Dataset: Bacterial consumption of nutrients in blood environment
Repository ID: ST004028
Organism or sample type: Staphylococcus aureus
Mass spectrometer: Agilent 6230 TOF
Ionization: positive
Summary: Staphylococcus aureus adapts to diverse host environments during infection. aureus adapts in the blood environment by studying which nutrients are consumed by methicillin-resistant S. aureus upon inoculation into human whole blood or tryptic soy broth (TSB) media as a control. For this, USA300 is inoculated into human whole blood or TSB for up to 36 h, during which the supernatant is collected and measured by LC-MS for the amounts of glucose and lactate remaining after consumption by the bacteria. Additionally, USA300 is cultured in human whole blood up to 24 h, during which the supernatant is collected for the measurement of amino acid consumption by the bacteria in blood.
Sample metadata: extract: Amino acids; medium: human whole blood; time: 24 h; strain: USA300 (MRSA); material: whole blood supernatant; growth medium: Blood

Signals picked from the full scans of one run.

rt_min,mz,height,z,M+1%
1.60,93.091,3.0e4,-,-
1.60,240.095,2.6e4,-,-
1.60,156.118,1.9e4,-,-
1.60,166.107,1.1e4,-,-
1.60,206.135,1.1e4,-,-
1.60,400.011,7.6e3,-,-
1.60,514.009,7.3e3,-,-
1.60,570.070,7.0e3,-,-
1.62,174.149,2.6e4,-,-
1.62,330.175,1.0e4,-,-
1.62,159.154,8.8e3,-,-
1.62,241.104,8.4e3,-,-
1.62,235.146,8.2e3,-,-
1.63,238.158,3.1e4,-,-
1.63,198.131,2.5e4,-,-
1.63,285.092,1.7e4,-,-
1.63,365.170,1.6e4,-,-
1.63,92.071,1.4e4,-,-
1.63,462.217,1.2e4,-,-
1.63,546.295,8.4e3,-,-
1.63,533.291,7.5e3,-,-
1.63,260.164,7.3e3,-,-
1.63,539.339,7.2e3,-,-
1.63,58.006,6.8e3,-,-
1.65,644.564,3.3e4,-,-
1.65,274.277,2.5e4,-,-
1.65,297.062,1.9e4,-,-
1.65,511.306,1.7e4,-,-
1.65,429.324,1.5e4,1,44
1.65,201.106,1.4e4,-,-
1.65,305.165,1.3e4,-,-
1.65,513.319,1.2e4,-,-
1.65,293.119,8.6e3,-,-
1.65,343.058,8.4e3,-,-
1.65,493.297,8.3e3,-,-
1.65,212.071,8.2e3,-,-
1.65,379.056,8.1e3,-,-
1.65,237.153,6.3e3,-,-
1.67,236.121,2.3e4,-,-
1.67,357.076,1.4e4,-,-
1.67,317.144,1.4e4,-,-
1.67,303.130,1.2e4,-,-
1.67,881.361,1.0e4,-,-
1.67,499.308,1.0e4,-,-
1.67,470.108,8.5e3,-,-
1.67,466.346,6.9e3,-,-
1.67,660.313,6.7e3,-,-
1.68,215.175,2.5e4,-,-
1.68,478.291,1.7e4,-,-
1.68,176.089,8.8e3,-,-
1.68,239.226,8.8e3,-,-
1.68,310.205,7.8e3,-,-
1.68,524.382,7.2e3,-,-
1.70,153.042,2.5e4,-,-
1.70,256.090,2.3e4,-,-
1.70,532.394,2.0e4,1,43
1.70,318.240,1.5e4,-,-
1.70,440.242,1.4e4,-,-
1.70,711.095,1.4e4,-,-
1.70,137.109,1.1e4,-,-
1.70,168.034,9.9e3,-,-
1.70,319.244,9.8e3,-,-
1.70,340.200,9.4e3,-,-
1.70,411.056,9.3e3,-,-
1.70,515.420,8.8e3,-,-
1.70,493.174,8.4e3,-,-
1.70,540.435,7.4e3,-,-
1.70,472.195,7.0e3,-,-
1.70,450.415,6.5e3,-,-
1.72,322.184,3.2e4,-,-
1.72,477.199,2.5e4,1,38
1.72,458.380,1.6e4,-,-
1.72,587.275,1.4e4,-,-
1.72,540.326,9.2e3,-,-
1.72,353.990,8.8e3,-,-
1.72,422.232,7.7e3,-,-
1.72,1172.518,7.2e3,-,-
1.72,377.192,6.8e3,-,-
1.72,426.215,6.8e3,-,-
1.72,395.359,6.5e3,-,-
1.72,737.541,6.4e3,-,-
1.72,483.274,6.3e3,-,-
1.73,210.065,2.0e4,-,-
1.73,538.338,1.9e4,-,-
1.73,482.277,1.9e4,-,-
1.73,337.068,1.8e4,-,-
1.73,482.407,1.4e4,-,-
1.73,155.012,1.4e4,-,-
1.73,570.458,1.0e4,-,-
1.73,584.269,8.5e3,-,-
1.73,424.364,7.7e3,-,-
1.73,454.126,7.5e3,-,-
1.73,381.216,7.3e3,-,-
1.75,453.205,1.7e4,1,37
1.75,1087.008,1.1e4,-,-
1.77,349.139,2.1e4,-,-
1.77,580.315,8.5e3,-,-
1.78,589.477,1.5e4,-,-
1.78,776.346,1.4e4,1,44
1.78,487.352,1.3e4,-,-
